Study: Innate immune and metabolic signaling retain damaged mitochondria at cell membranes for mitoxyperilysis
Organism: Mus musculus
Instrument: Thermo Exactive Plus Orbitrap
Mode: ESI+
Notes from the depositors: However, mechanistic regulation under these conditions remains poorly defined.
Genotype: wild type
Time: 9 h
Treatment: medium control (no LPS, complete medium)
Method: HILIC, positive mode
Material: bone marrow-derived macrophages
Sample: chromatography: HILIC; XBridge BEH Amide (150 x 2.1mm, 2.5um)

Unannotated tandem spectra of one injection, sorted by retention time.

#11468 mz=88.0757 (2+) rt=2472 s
mz,intensity
56.0498,15
60.0446,31
70.0652,261
71.0492,19
72.9981,37
88.0757,999

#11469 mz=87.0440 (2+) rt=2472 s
mz,intensity
59.0494,194
59.0607,84
69.0336,72
70.0652,839
87.0441,999

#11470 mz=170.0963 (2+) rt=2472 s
mz,intensity
68.0495,12
70.0652,21
92.0494,91
93.0572,83
111.0916,146
112.0758,8
170.0964,999

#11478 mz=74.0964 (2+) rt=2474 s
mz,intensity
56.0498,92
57.0338,218
74.0964,999

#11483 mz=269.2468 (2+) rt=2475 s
mz,intensity
55.0546,126
57.0702,341
67.0543,92
69.0700,397
71.0856,121
81.0699,225
83.0855,344
93.0700,111
95.0855,201
97.0649,101
97.1012,266
107.0855,129
109.1012,131
111.0077,192
121.1012,202
123.1168,98
135.1168,202
139.0027,999
149.1325,138
157.0132,355
163.1481,81
219.2107,84

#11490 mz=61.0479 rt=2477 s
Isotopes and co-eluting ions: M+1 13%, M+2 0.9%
mz,intensity
61.0417,169
61.0480,999

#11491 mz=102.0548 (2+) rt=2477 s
mz,intensity
56.0498,999
57.0702,126
58.0735,141
60.0447,159
60.0810,138
74.0600,48
84.0444,228
102.0549,190

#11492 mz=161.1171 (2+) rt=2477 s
mz,intensity
57.0702,147
79.0542,60
81.0698,53
87.0441,999
101.0084,153
105.0700,353
119.0190,658
119.0856,203
119.9676,145
133.0648,685
133.1014,185
137.0297,224

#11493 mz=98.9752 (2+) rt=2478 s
mz,intensity
56.9651,999
71.0492,84
98.9754,564
116.9859,407

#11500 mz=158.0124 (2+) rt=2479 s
mz,intensity
56.9651,71
98.9754,999
116.9719,573
116.9859,743
131.9954,48
134.9587,70
134.9965,397
152.9693,250
153.0070,41

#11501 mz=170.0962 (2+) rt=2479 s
mz,intensity
70.0652,23
92.0495,89
93.0573,83
111.0917,155
112.0757,9
170.0965,999

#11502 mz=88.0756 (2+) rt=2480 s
mz,intensity
56.0498,12
60.0447,30
70.0652,252
71.0492,13
72.9981,36
88.0757,999

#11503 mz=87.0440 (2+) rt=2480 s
mz,intensity
59.0494,146
59.0606,67
69.0336,65
70.0652,750
87.0441,999

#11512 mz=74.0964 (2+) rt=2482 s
mz,intensity
56.0498,107
57.0338,230
59.0368,10
74.0964,999

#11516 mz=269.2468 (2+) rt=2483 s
mz,intensity
55.0546,120
57.0702,340
67.0544,102
69.0700,329
71.0856,118
81.0699,203
83.0855,324
93.0699,107
95.0855,183
97.0648,102
97.1012,259
107.0856,139
109.1012,114
111.0077,205
111.1168,101
121.1012,199
135.1168,198
139.0026,999
149.1325,121
157.0132,364
163.1481,81
219.2107,98

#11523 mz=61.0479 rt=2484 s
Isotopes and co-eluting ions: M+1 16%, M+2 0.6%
mz,intensity
61.0417,176
61.0480,999

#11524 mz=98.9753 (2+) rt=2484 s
mz,intensity
56.9651,999
71.0492,80
98.9753,529
116.9859,439

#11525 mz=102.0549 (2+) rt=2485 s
mz,intensity
56.0498,999
57.0702,105
58.0735,134
60.0446,144
60.0810,119
74.0600,57
84.0444,275
102.0550,220

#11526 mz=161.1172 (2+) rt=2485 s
mz,intensity
57.0701,87
67.1136,44
81.0698,53
87.0440,928
91.0543,71
91.6230,153
96.9950,155
101.0084,98
101.0708,53
105.0699,435
119.0190,781
119.0855,351
119.9673,43
133.0649,999
133.1012,286
137.0297,280
146.0725,85

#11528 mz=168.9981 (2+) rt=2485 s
mz,intensity
57.0702,12
67.0543,16
69.0699,14
71.0492,8
79.0541,6
81.0699,85
85.0284,14
95.0855,30
99.0441,7
109.0648,142
109.1012,20
111.0441,19
111.0805,14
123.0804,87
123.1167,28
151.0754,13
151.1117,7
156.9618,7
158.9776,62
168.9983,999
174.9725,126
187.0087,14

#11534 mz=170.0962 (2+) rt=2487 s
mz,intensity
70.0652,13
92.0495,82
93.0573,77
111.0917,138
170.0965,999
175.9722,9

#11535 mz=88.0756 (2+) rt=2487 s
mz,intensity
60.0446,27
70.0652,262
71.0492,16
72.9981,34
88.0757,999

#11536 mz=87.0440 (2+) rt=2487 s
mz,intensity
59.0494,193
59.0606,84
69.0335,65
70.0652,974
87.0441,999

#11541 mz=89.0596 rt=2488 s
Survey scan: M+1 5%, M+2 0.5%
mz,intensity
58.0290,58
72.0444,159
89.0597,999

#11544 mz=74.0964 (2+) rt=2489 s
mz,intensity
56.0498,122
57.0338,270
74.0964,999

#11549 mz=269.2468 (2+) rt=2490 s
mz,intensity
55.0546,102
57.0702,361
67.0544,99
69.0700,327
71.0855,109
81.0699,178
83.0855,280
85.1012,70
93.0700,99
95.0855,207
97.0648,83
97.1012,245
107.0856,118
109.1012,140
111.0077,198
121.1012,194
123.1168,80
135.1169,172
139.0027,999
149.1325,138
157.0132,362
219.2107,116

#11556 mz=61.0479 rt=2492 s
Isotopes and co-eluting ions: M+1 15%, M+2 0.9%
mz,intensity
61.0417,171
61.0480,999

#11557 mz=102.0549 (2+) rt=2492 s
mz,intensity
56.0498,999
57.0702,103
58.0735,118
60.0446,146
60.0810,123
74.0600,51
84.0444,264
102.0550,210

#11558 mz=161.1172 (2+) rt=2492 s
mz,intensity
55.0545,49
57.0701,70
59.0494,143
81.0700,54
87.0441,999
93.0700,41
96.9951,56
101.0084,71
105.0700,394
112.5223,44
119.0191,699
119.0856,209
119.7819,42
119.9674,70
119.9712,42
133.0649,744
133.1012,202
137.0296,272
146.0727,60
147.6033,43

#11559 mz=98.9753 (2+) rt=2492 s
mz,intensity
56.9651,999
71.0492,97
98.9753,570
116.9859,395

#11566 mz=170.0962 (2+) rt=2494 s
mz,intensity
59.0606,9
68.0496,9
70.0652,24
92.0494,81
93.0572,87
110.0680,8
111.0917,142
112.0756,9
170.0964,999
175.9720,10

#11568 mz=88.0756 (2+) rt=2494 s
mz,intensity
56.0498,14
60.0446,38
70.0652,274
71.0491,12
72.9981,42
88.0757,999

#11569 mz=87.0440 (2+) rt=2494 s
mz,intensity
59.0494,164
59.0606,84
69.0335,47
70.0652,999
87.0441,858

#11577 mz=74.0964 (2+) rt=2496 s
mz,intensity
56.0498,122
57.0338,241
59.0368,13
74.0964,999

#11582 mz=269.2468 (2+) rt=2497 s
mz,intensity
55.0546,154
57.0702,342
67.0543,88
69.0700,369
71.0856,120
81.0699,255
83.0855,346
93.0699,118
95.0855,206
97.0648,96
97.1012,287
107.0855,161
109.1012,145
111.0076,220
111.1168,86
121.1012,216
123.1168,79
135.1168,212
139.0026,999
149.1325,129
157.0132,381
219.2105,118

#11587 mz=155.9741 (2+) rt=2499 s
mz,intensity
58.0654,46
70.9579,228
72.9372,60
88.9685,122
90.9477,63
111.9844,329
129.9951,104
132.9583,752
150.9689,999
155.9743,76
173.9847,69

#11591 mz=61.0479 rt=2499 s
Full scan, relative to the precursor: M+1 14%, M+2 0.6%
mz,intensity
61.0417,164
61.0480,999

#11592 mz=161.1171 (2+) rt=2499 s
mz,intensity
57.0701,81
59.0494,44
81.0699,49
87.0440,999
96.9952,60
105.0698,354
115.0543,47
118.3359,42
119.0190,684
119.0857,284
133.0648,660
133.1012,251
137.0295,75
146.0732,45
151.6772,44
168.1678,43

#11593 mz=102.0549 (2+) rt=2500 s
mz,intensity
56.0498,999
57.0702,98
58.0735,137
60.0446,143
60.0810,128
74.0600,61
84.0444,225
102.0549,191

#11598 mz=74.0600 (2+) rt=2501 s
mz,intensity
56.0498,153
57.0338,296
59.0368,13
74.0600,999

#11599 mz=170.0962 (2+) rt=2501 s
mz,intensity
59.0605,10
68.0495,14
70.0652,22
92.0494,80
93.0573,82
111.0917,133
170.0964,999
175.9718,9

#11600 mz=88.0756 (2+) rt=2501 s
mz,intensity
60.0446,32
70.0652,275
71.0491,14
72.9981,37
88.0757,999

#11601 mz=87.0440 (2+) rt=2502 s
mz,intensity
59.0494,148
59.0606,97
69.0336,63
70.0652,999
87.0441,842

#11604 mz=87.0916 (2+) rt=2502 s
mz,intensity
59.0494,73
59.0606,52
70.0652,540
87.0917,999

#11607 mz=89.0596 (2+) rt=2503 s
mz,intensity
50.1444,20
58.0290,118
65.0610,20
65.2561,23
65.9549,21
67.6374,25
67.8921,21
69.0989,23
70.2978,23
71.2803,20
72.0444,176
72.0807,31
76.5020,22
77.1495,25
79.2837,22
82.1437,22
89.0597,999
91.0479,27
92.9694,22
104.4475,24

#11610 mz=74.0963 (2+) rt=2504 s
mz,intensity
56.0498,137
57.0338,268
74.0964,999

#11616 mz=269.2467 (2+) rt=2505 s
mz,intensity
55.0545,99
57.0702,288
67.0543,74
69.0700,287
71.0855,100
81.0699,167
83.0855,248
93.0699,84
95.0855,177
97.0648,90
97.1012,211
107.0855,115
109.1012,83
111.0077,218
111.1169,87
121.1012,165
123.1169,67
135.1168,149
139.0026,999
149.1325,110
157.0132,347
219.2107,73

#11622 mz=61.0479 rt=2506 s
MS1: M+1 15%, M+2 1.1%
mz,intensity
61.0417,173
61.0480,999

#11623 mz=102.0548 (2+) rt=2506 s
mz,intensity
56.0498,999
57.0702,144
58.0735,163
60.0446,216
60.0810,166
74.0600,76
84.0444,282
84.0808,71
102.0549,205

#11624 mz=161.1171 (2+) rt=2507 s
mz,intensity
55.0545,59
57.0701,160
59.0494,40
67.0543,42
87.0441,999
91.6214,41
96.9952,174
105.0699,261
119.0189,233
119.0855,320
121.0648,49
133.0319,41
133.0648,836
133.1012,372
137.0298,71
146.0730,116

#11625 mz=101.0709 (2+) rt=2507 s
mz,intensity
53.0025,61
55.0546,320
56.0498,60
57.0702,999
59.0494,73
59.0606,278
60.0446,45
101.0710,69

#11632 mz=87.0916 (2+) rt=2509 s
mz,intensity
59.0494,50
59.0606,58
70.0652,551
87.0917,999

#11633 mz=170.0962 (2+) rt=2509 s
mz,intensity
59.0605,12
68.0495,10
70.0652,26
92.0495,86
93.0573,81
110.0681,9
111.0917,158
112.0756,9
153.0701,9
170.0965,999

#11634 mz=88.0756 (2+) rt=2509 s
mz,intensity
60.0446,39
70.0652,271
71.0492,14
71.0685,20
72.9981,42
88.0757,999

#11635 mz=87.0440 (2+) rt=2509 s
mz,intensity
59.0494,59
59.0606,107
70.0652,999
87.0441,432

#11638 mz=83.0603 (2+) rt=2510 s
mz,intensity
55.0546,999
56.0498,186
83.0603,399

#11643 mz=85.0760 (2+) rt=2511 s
mz,intensity
56.0498,20
57.0337,17
57.0450,13
57.0702,51
58.0654,132
65.0387,52
67.0543,177
68.0496,256
70.0246,11
71.0366,12
74.7646,10
80.3655,13
85.0760,999
91.6226,18

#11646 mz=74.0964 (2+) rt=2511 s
mz,intensity
56.0498,163
57.0338,285
59.0368,14
74.0964,999

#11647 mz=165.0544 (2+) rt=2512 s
mz,intensity
69.0336,170
81.0699,77
109.0649,71
109.1012,49
123.0441,999
137.0598,427
165.0546,982

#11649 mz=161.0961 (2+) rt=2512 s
mz,intensity
55.0545,5
57.0701,18
59.0494,8
81.0698,7
87.0441,101
91.0542,9
96.9952,6
105.0699,76
119.0855,31
119.9675,9
121.0648,22
133.0650,64
133.1012,93
143.0858,14
146.0725,66
154.9650,6
161.0961,999

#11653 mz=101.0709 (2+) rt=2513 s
mz,intensity
53.0026,66
55.0546,294
56.0498,54
57.0702,999
59.0494,65
59.0606,339
60.0446,70
101.0710,75

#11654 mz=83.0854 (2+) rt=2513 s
mz,intensity
55.0546,999
56.0498,176
83.0855,67

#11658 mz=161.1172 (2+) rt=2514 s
mz,intensity
55.0545,60
57.0701,175
59.0494,64
68.0496,58
87.0441,999
91.0542,63
91.6217,43
96.9951,67
105.0699,346
119.0856,215
119.9677,80
120.0556,58
133.0648,646
133.1012,351
135.1697,42
143.0854,45
146.0728,160
